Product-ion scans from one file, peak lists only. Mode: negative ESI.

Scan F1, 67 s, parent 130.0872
[130.087 <100>, 73.029 <2>]

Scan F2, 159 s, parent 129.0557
[129.056 <100>, 119.688 <6>, 91.855 <6>, 85.030 <5>, 50.137 <4>]

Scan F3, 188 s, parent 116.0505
[116.051 <100>, 99.926 <75>, 73.029 <11>, 59.014 <3>]

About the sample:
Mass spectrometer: Q Exactive Orbitrap
